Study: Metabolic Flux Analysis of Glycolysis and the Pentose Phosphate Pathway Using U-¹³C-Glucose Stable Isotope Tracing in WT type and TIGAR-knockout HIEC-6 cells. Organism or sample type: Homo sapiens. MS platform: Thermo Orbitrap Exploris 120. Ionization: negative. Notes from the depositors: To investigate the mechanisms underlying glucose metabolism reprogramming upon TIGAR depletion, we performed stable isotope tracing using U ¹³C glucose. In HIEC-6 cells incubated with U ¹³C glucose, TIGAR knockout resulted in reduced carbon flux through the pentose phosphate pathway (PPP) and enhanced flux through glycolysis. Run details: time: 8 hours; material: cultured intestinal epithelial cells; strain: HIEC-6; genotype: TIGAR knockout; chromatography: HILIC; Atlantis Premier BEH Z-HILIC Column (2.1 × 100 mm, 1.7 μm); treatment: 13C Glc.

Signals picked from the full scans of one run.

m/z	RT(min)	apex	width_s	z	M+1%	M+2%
234.8024	3.57	5.7e5	2	-	-	-
231.8028	3.57	4.0e5	2	-	-	-
232.8017	3.57	3.7e5	2	-	-	-
228.8037	3.57	3.3e5	2	-	-	-
234.7986	3.57	3.2e5	3	-	-	-
238.7965	3.57	2.7e5	3	-	-	-
236.8043	3.57	2.6e5	2	-	-	-
238.8015	3.57	2.3e5	3	-	-	-
156.9123	3.57	2.2e5	10	-	-	-
232.7985	3.57	2.2e5	2	-	-	-
172.8321	3.57	1.9e5	3	-	-	-
235.8001	3.57	1.7e5	3	-	-	-
155.8656	3.57	1.6e6	3	-	-	-
197.8079	3.57	1.2e6	6	1	14	51
138.8901	3.57	1.0e6	7	-	-	-
195.8108	3.57	9.5e5	4	-	-	-
294.7085	3.57	9.0e5	2	-	-	-
292.7120	3.57	8.8e5	2	-	-	-
235.8201	3.57	5.0e5	2	-	-	-
290.7155	3.57	4.3e5	2	-	-	-
154.8688	3.57	2.8e5	3	-	-	-
291.7134	3.57	2.5e5	2	-	-	-
352.6670	3.57	2.4e5	1	-	-	-
172.8424	3.57	1.7e5	4	-	-	-
296.7052	3.58	5.7e5	2	-	-	-
236.8169	3.58	5.4e5	2	-	-	-
293.7104	3.58	4.3e5	2	-	-	-
112.9225	3.58	3.8e5	8	-	-	-
295.7068	3.58	3.4e5	2	-	-	-
209.1547	3.58	2.6e5	5	-	-	-
157.8627	3.58	2.5e5	5	-	-	-
298.7022	3.58	2.2e5	2	-	-	-
232.8255	3.58	2.1e5	2	-	-	-
200.8061	3.58	1.9e5	3	-	-	-
297.7039	3.58	1.8e5	1	-	-	-
156.8658	3.58	1.8e5	4	-	-	-
151.8742	3.58	1.7e5	2	-	-	-
174.8396	3.58	1.7e5	2	-	-	-
255.7909	3.58	1.7e5	1	-	-	-
234.8199	3.58	1.5e6	2	-	-	-
255.2330	3.58	5.9e5	32	-	-	-
165.8422	3.58	1.9e5	2	-	-	-
237.8171	3.58	1.8e5	2	-	-	-
265.7626	3.59	2.1e5	2	-	-	-
281.2486	3.59	2.0e5	8	-	-	-
201.0255	3.59	5.6e5	3	-	-	-
283.2643	3.59	3.2e5	11	-	-	-
211.9292	3.60	5.3e5	7	-	-	-
213.9262	3.60	2.0e5	6	-	-	-
189.8614	3.60	2.9e5	1	-	-	-
114.9493	3.60	2.6e5	2	-	-	-
187.8848	3.60	2.5e5	7	-	-	-
219.8454	3.60	2.1e5	1	-	-	-
141.0169	3.61	1.0e6	3	-	-	-
108.9020	3.61	4.9e5	1	-	-	-
144.8664	3.61	2.8e5	1	-	-	-
146.8635	3.61	2.5e5	1	-	-	-
190.8592	3.61	2.1e5	2	-	-	-
255.8222	3.61	2.1e5	1	-	-	-
192.8563	3.61	1.8e5	1	-	-	-
92.9280	3.61	1.1e6	2	-	-	-
168.8362	3.61	6.4e5	3	-	-	-
191.9838	3.61	5.3e5	9	-	-	-
116.9725	3.61	2.1e5	1	-	-	-
285.0015	3.62	8.7e5	1	1	9	-
110.8990	3.62	3.5e5	2	-	-	-
278.9814	3.62	3.4e5	1	-	-	-
74.0239	3.62	6.7e5	4	-	-	-
108.9020	3.62	5.7e5	1	-	-	-
132.9464	3.62	4.7e5	1	-	-	-
98.9491	3.62	4.1e5	2	-	-	-
85.0043	3.62	3.7e5	3	-	-	-
113.0244	3.62	3.2e5	1	-	-	-
372.1290	3.62	1.8e6	1	-	-	-
158.9391	3.62	1.7e6	3	1	3	4
367.1053	3.62	1.7e6	1	1	14	-
378.1422	3.62	6.4e5	1	-	-	-
220.0496	3.62	5.2e5	2	-	-	-
366.1089	3.62	4.3e5	1	1	16	55
116.9725	3.62	4.0e5	1	-	-	-
372.1221	3.62	3.3e5	1	-	-	-
85.0295	3.62	2.9e5	1	-	-	-
114.9493	3.62	2.5e5	2	-	-	-
222.0466	3.62	2.1e5	2	-	-	-
82.9541	3.62	2.1e5	1	-	-	-
377.1458	3.62	1.7e5	1	-	-	-
381.1498	3.62	1.7e5	2	-	-	-
179.0561	3.63	1.1e6	3	1	10	-
83.0251	3.63	2.2e5	2	-	-	-
407.0958	3.63	1.7e5	1	-	-	-
89.0429	3.63	1.2e6	1	-	-	-
317.1178	3.63	8.3e5	1	-	-	-
395.1054	3.63	5.5e5	1	-	-	-
101.0244	3.63	5.2e5	1	-	-	-
389.0853	3.63	4.9e5	1	-	-	-
311.0977	3.63	4.5e5	1	-	-	-
313.1044	3.63	4.2e5	1	-	-	-
75.0088	3.63	2.7e5	2	-	-	-
112.9856	3.63	2.5e5	3	-	-	-
316.1214	3.63	2.3e5	1	-	-	-
455.1629	3.63	2.3e5	1	-	-	-
449.1429	3.63	2.2e5	1	-	-	-
286.1039	3.63	2.0e5	1	-	-	-
307.0843	3.63	1.8e5	1	-	-	-
119.0350	3.64	4.3e5	4	-	-	-
269.0794	3.64	3.0e5	2	-	-	-
183.0606	3.64	3.1e5	2	-	-	-
154.0623	3.64	1.8e5	3	-	-	-
105.0378	3.65	1.6e6	4	-	-	-
113.0244	3.65	1.2e6	3	1	6	6
123.0484	3.65	1.0e6	3	-	-	-
149.0551	3.65	5.5e5	4	-	-	-
136.0518	3.65	3.4e5	3	-	-	-
112.9225	3.65	2.7e5	14	-	-	-
143.0350	3.65	2.2e5	3	-	-	-
87.0087	3.65	1.9e5	3	-	-	-
71.0139	3.65	1.3e6	3	1	4	6
85.0295	3.65	8.5e5	3	1	8	35
167.0657	3.65	8.3e5	4	-	-	-
101.0244	3.65	6.2e5	2	1	7	-
90.0188	3.65	4.1e5	4	-	-	-
76.0396	3.65	3.7e5	3	-	-	-
161.0456	3.65	3.6e5	4	-	-	-
100.0306	3.65	3.4e5	3	-	-	-
73.0295	3.66	2.5e5	5	-	-	-
103.0222	3.67	2.2e5	3	-	-	-
158.9975	3.67	2.6e5	3	-	-	-
116.0717	3.69	3.5e5	16	-	-	-
132.9464	3.70	1.1e6	6	1	3	34
128.0355	3.70	7.3e5	2	-	-	-
624.8289	3.70	2.3e5	6	-	-	-
328.9005	3.70	6.8e5	6	-	-	-
590.8319	3.70	2.6e5	7	1	15	-
230.9234	3.70	2.0e5	7	-	-	-
818.7853	3.71	1.9e5	5	1	31	-
882.7649	3.71	6.3e5	5	1	21	75
940.8065	3.71	5.8e5	3	1	29	65
426.8774	3.71	5.3e5	6	1	9	62
786.7863	3.71	5.0e5	5	1	17	-
524.8544	3.71	3.7e5	5	1	12	65
650.8716	3.71	3.7e5	3	1	15	-
622.8314	3.71	3.6e5	5	-	-	-
430.9298	3.71	3.4e5	5	-	-	-
506.8883	3.71	3.0e5	6	1	15	40
720.8084	3.71	2.8e5	4	1	19	77
71.8755	3.71	2.1e5	3	-	-	-
842.8297	3.71	1.3e6	3	1	22	61
431.9275	3.71	1.1e6	6	1	10	-
132.9464	3.71	1.1e6	4	-	-	-
686.8110	3.71	9.6e5	6	-	-	-
784.7880	3.71	7.8e5	6	-	-	-
330.8979	3.71	4.1e5	5	-	-	-
982.7403	3.71	3.1e5	4	1	28	40
238.9688	3.71	2.8e5	27	-	-	-
552.8944	3.71	2.2e5	4	1	18	-
627.8816	3.71	2.1e5	3	1	42	-
632.8996	3.71	2.0e5	5	-	-	-
529.9045	3.72	1.1e6	5	1	19	26
408.9113	3.72	4.1e5	5	1	12	29
142.9752	3.72	2.3e5	5	-	-	-
820.7832	3.72	2.0e5	4	-	-	-
334.9484	3.72	1.9e5	6	-	-	-
1038.7831	3.72	1.7e5	4	-	-	-
157.9942	3.72	1.8e6	2	-	-	-
588.8340	3.72	6.7e5	7	-	-	-
310.9344	3.72	4.3e5	5	-	-	-
980.7416	3.72	4.1e5	5	-	-	-
728.8789	3.72	3.8e5	5	1	22	47
201.0710	3.72	3.2e5	4	-	-	-
748.8489	3.72	2.6e5	4	-	-	-
604.8654	3.72	2.6e5	6	1	15	63
356.9411	3.72	2.5e5	4	-	-	-
436.9457	3.72	2.4e5	5	-	-	-
338.9690	3.72	2.1e5	6	-	-	-
490.8570	3.72	2.1e5	8	-	-	-
826.8564	3.72	1.9e5	5	1	30	-
846.8259	3.72	1.9e5	4	1	26	-
630.9019	3.73	5.8e5	5	1	18	-
332.9529	3.73	4.5e5	7	-	-	-
454.9176	3.73	2.8e5	4	-	-	-
687.8144	3.73	1.9e5	4	-	-	-
433.9252	3.73	1.8e5	5	-	-	-
333.9507	3.73	8.8e5	7	1	10	9
238.9939	3.73	8.4e5	6	1	8	10
532.9249	3.73	5.3e5	5	1	16	-
688.8089	3.73	4.9e5	6	-	-	-
528.9068	3.73	3.9e5	5	-	-	-
725.8586	3.73	1.7e5	4	1	62	-
785.7917	3.73	1.6e5	5	-	-	-
336.9710	3.74	1.4e6	6	-	-	-
434.9479	3.74	9.9e5	6	-	-	-
215.0335	3.75	8.4e5	3	-	-	-
768.8138	3.75	2.0e5	5	-	-	-
130.0874	3.75	5.3e5	3	-	-	-
118.0510	3.76	2.1e5	3	-	-	-
670.8372	3.76	1.8e5	6	-	-	-
320.9970	3.76	1.7e5	3	-	-	-
92.0345	3.76	7.6e5	6	-	-	-
191.9838	3.76	5.5e5	4	-	-	-
148.0074	3.76	2.3e5	3	-	-	-
195.0436	3.76	2.0e5	5	-	-	-
221.0307	3.77	8.6e5	2	1	6	69
119.0170	3.77	5.0e5	2	-	-	-
208.1190	3.77	4.6e5	2	1	12	-
298.1297	3.77	1.9e5	7	1	22	-
253.1445	3.77	1.7e5	3	1	14	-
211.0823	3.77	2.5e5	2	-	-	-
83.0251	3.77	2.1e5	5	-	-	-
134.0472	3.78	2.0e5	18	-	-	-
132.9464	3.79	5.0e5	2	-	-	-
85.0043	3.79	4.1e5	2	-	-	-
130.0874	3.79	4.2e5	1	-	-	-
98.9491	3.80	4.3e5	3	-	-	-
132.9464	3.81	4.5e5	3	-	-	-
154.9474	3.81	2.4e5	6	-	-	-
163.8403	3.82	1.6e5	3	-	-	-
236.9529	3.83	3.0e5	5	-	-	-
190.9860	3.84	2.7e5	19	1	10	-
98.9491	3.86	4.3e5	5	-	-	-
195.9058	3.87	3.4e5	4	-	-	-
163.8403	3.88	3.3e5	3	-	-	-
165.8373	3.88	5.5e5	2	-	-	-
239.0773	3.89	2.1e5	2	-	-	-
275.0539	3.89	2.0e5	1	-	-	-
311.0240	3.89	8.0e5	2	1	12	38
338.0430	3.89	6.4e5	2	-	-	-
173.0567	3.89	4.7e5	3	1	10	-
242.0435	3.89	2.8e5	1	-	-	-
256.0939	3.89	2.6e5	2	-	-	-
327.1310	3.90	1.3e6	2	1	13	-
295.0501	3.90	1.0e6	2	1	9	-
485.2027	3.90	4.4e5	4	-	-	-
275.0473	3.90	2.0e5	5	-	-	-
565.2296	3.90	1.6e6	2	1	25	-
335.0685	3.90	1.5e6	5	-	-	-
451.0092	3.90	1.9e5	5	-	-	-
477.1758	3.90	1.1e6	3	1	17	-
168.9894	3.90	2.9e5	6	-	-	-
134.0370	3.90	2.0e5	2	-	-	-
165.0508	3.91	9.3e5	3	-	-	-
595.1489	3.91	3.4e5	4	-	-	-
611.1227	3.91	2.5e5	3	-	-	-
206.0669	3.91	2.4e5	3	-	-	-
112.9225	3.91	2.3e5	9	-	-	-
790.2036	3.91	2.0e5	3	-	-	-
240.0844	3.91	1.8e5	2	-	-	-
775.2233	3.91	1.7e5	3	-	-	-
447.1757	3.91	1.4e6	2	1	15	-
791.1979	3.91	3.1e5	2	-	-	-
336.0718	3.91	2.8e5	2	-	-	-
531.1099	3.91	2.4e5	3	-	-	-
444.1657	3.91	2.1e5	2	-	-	-
331.9826	3.92	9.5e5	3	-	-	-
354.0300	3.92	7.9e5	4	-	-	-
130.0874	3.92	4.8e5	5	-	-	-
309.0023	3.92	3.7e5	2	-	-	-
335.0223	3.92	2.6e5	3	-	-	-
742.1925	3.92	2.4e5	1	-	-	-
85.4682	3.92	2.2e5	2	-	-	-
1033.3069	3.92	1.8e5	3	-	-	-
236.8442	3.92	1.8e5	3	-	-	-
238.0911	3.92	1.7e6	2	-	-	-
238.0882	3.92	1.2e6	3	-	-	-
216.8537	3.92	8.1e5	4	-	-	-
773.2267	3.92	8.1e5	3	-	-	-
108.0294	3.92	7.6e5	6	-	-	-
79.9565	3.92	7.5e5	3	-	-	-
217.0030	3.92	7.4e5	30	-	-	-
353.0322	3.92	6.3e5	4	-	-	-
79.9573	3.92	6.1e5	3	-	-	-
532.1076	3.92	5.2e5	3	1	23	-
85.5790	3.92	4.3e5	2	-	-	-
209.1548	3.92	3.8e5	6	-	-	-
499.1778	3.92	3.4e5	4	-	-	-
355.0276	3.92	3.4e5	3	-	-	-
572.0767	3.92	3.3e5	2	-	-	-
1027.2988	3.92	3.1e5	2	-	-	-
1011.3242	3.92	2.6e5	2	-	-	-
366.9598	3.92	1.8e5	2	-	-	-
203.0866	3.93	1.8e6	3	-	-	-
789.2007	3.93	6.9e5	3	-	-	-
114.9493	3.93	5.0e5	7	-	-	-
757.2528	3.93	3.9e5	3	-	-	-
650.0436	3.93	2.3e5	2	-	-	-
190.8593	3.93	1.9e5	4	-	-	-
237.3387	3.93	1.7e5	3	-	-	-
201.0710	3.93	9.5e5	3	-	-	-
392.9820	3.93	3.5e5	4	-	-	-
156.9446	3.93	2.1e5	4	-	-	-
217.8538	3.93	2.0e5	4	-	-	-
253.2172	3.93	1.9e5	3	-	-	-
372.9552	3.93	1.9e5	3	-	-	-
549.1970	3.93	1.7e5	4	-	-	-
165.8373	3.94	1.3e6	3	-	-	-
159.9392	3.94	4.4e5	8	-	-	-
190.9859	3.94	3.4e5	5	-	-	-
774.2294	3.94	2.6e5	3	-	-	-
567.0866	3.94	2.0e5	3	-	-	-
364.9645	3.94	1.8e5	3	-	-	-
236.9768	3.94	4.7e5	28	-	-	-
452.0069	3.94	2.6e5	5	-	-	-
143.9156	3.94	1.7e5	4	-	-	-
579.2077	3.95	2.3e5	3	-	-	-
322.0691	3.95	1.7e6	2	1	8	-
620.2341	3.95	5.8e5	2	1	28	-
137.8918	3.95	2.6e5	3	-	-	-
218.9583	3.95	2.6e5	21	-	-	-
436.0330	3.95	2.0e5	5	-	-	-
295.0501	3.95	1.2e6	2	1	8	32
167.8344	3.95	6.3e5	5	-	-	-
170.8332	3.95	5.5e5	6	-	-	-
338.0431	3.95	5.3e5	2	-	-	-
130.0874	3.95	4.0e5	3	-	-	-
99.9258	3.95	3.3e5	11	-	-	-
172.8301	3.95	3.2e5	6	1	18	26
191.9838	3.96	7.9e5	12	-	-	-
117.9287	3.96	5.7e5	3	-	-	-
168.8363	3.96	3.3e5	3	-	-	-
255.0648	3.97	2.5e5	2	-	-	-
135.8948	3.97	8.5e5	5	-	-	-
132.9002	3.98	4.2e5	5	-	-	-
118.9695	3.98	1.7e5	2	-	-	-
236.9713	3.99	1.6e6	29	-	-	-
195.9058	3.99	5.1e5	3	-	-	-
137.8919	3.99	2.5e5	4	-	-	-
135.8948	4.00	8.3e5	2	-	-	-
132.9002	4.00	3.7e5	3	-	-	-
210.9314	4.00	1.9e5	5	1	9	26
156.9909	4.01	2.3e5	2	-	-	-
165.8374	4.01	7.3e5	3	-	-	-
124.0074	4.01	5.3e5	1	-	-	-
168.9894	4.01	2.7e5	3	-	-	-
187.8848	4.01	2.5e5	5	-	-	-
92.9280	4.01	2.1e5	4	-	-	-
135.8948	4.02	7.5e5	2	-	-	-
191.9838	4.02	7.0e5	4	-	-	-
211.9292	4.02	4.5e5	5	-	-	-
117.9289	4.02	5.8e5	2	-	-	-
167.0210	4.02	2.3e5	1	-	-	-
192.9114	4.02	2.2e5	5	-	-	-
176.8953	4.03	2.5e5	5	-	-	-
195.9058	4.03	1.2e6	2	-	-	-
117.9287	4.04	1.3e6	1	1	9	-
236.9528	4.04	7.1e5	1	-	-	-
304.9791	4.04	3.7e5	2	-	-	-
160.9355	4.04	1.2e6	1	-	-	-
139.0434	4.04	1.1e6	1	-	-	-
208.9850	4.04	1.0e6	1	-	-	-
108.0294	4.04	7.0e5	1	-	-	-
114.9341	4.04	5.4e5	2	-	-	-
154.9474	4.04	5.0e5	1	-	-	-
181.9660	4.04	4.7e5	1	-	-	-
118.9269	4.04	3.7e5	2	-	-	-
172.9579	4.04	3.0e5	1	-	-	-
77.0155	4.04	2.5e5	1	-	-	-
235.0370	4.04	1.5e6	1	-	-	-
79.9573	4.04	1.5e6	2	-	-	-
119.0170	4.04	1.0e6	1	-	-	-
319.0946	4.04	8.0e5	1	-	-	-
286.9780	4.04	5.8e5	1	-	-	-
85.0043	4.04	4.6e5	2	-	-	-
384.0880	4.04	4.4e5	1	-	-	-
125.0068	4.04	4.0e5	2	-	-	-
83.0251	4.04	2.1e5	3	-	-	-
118.0510	4.04	1.8e5	1	-	-	-
316.9788	4.05	5.4e5	2	-	-	-
345.0155	4.05	5.2e5	1	-	-	-
89.0244	4.05	4.2e5	2	-	-	-
517.0135	4.05	2.6e5	1	-	-	-
318.9744	4.05	2.2e5	1	-	-	-
263.0125	4.05	2.0e5	1	-	-	-
480.9850	4.05	1.4e6	3	-	-	-
731.0123	4.05	7.9e5	1	-	-	-
813.0161	4.05	5.2e5	2	-	-	-
485.0037	4.05	4.5e5	1	-	-	-
862.0346	4.06	1.7e6	2	1	37	-
944.0371	4.06	1.1e6	1	-	-	-
649.0092	4.06	8.4e5	2	-	-	-
727.9916	4.06	5.4e5	1	-	-	-
562.9878	4.06	5.2e5	2	-	-	-
212.0652	4.06	5.0e5	1	-	-	-
826.0680	4.06	1.8e6	3	-	-	-
399.9796	4.06	1.8e6	4	-	-	-
118.9695	4.06	1.4e6	4	-	-	-
528.9846	4.06	1.3e6	4	-	-	-
282.9757	4.06	1.2e6	3	-	-	-
364.9788	4.06	1.2e6	4	-	-	-
537.0167	4.06	1.2e6	4	-	-	-
610.9878	4.06	1.1e6	7	-	-	-
223.0279	4.06	9.9e5	7	-	-	-
283.0285	4.06	6.2e5	4	-	-	-
198.9755	4.07	1.3e6	3	-	-	-
252.0465	4.07	1.1e6	3	-	-	-
619.0195	4.07	1.1e6	4	-	-	-
645.9890	4.07	8.7e5	2	-	-	-
908.0710	4.07	8.0e5	2	-	-	-
447.0349	4.07	6.2e5	2	-	-	-
317.9767	4.07	1.6e6	4	-	-	-
127.0013	4.07	1.2e6	7	-	-	-
455.0135	4.07	9.1e5	11	-	-	-
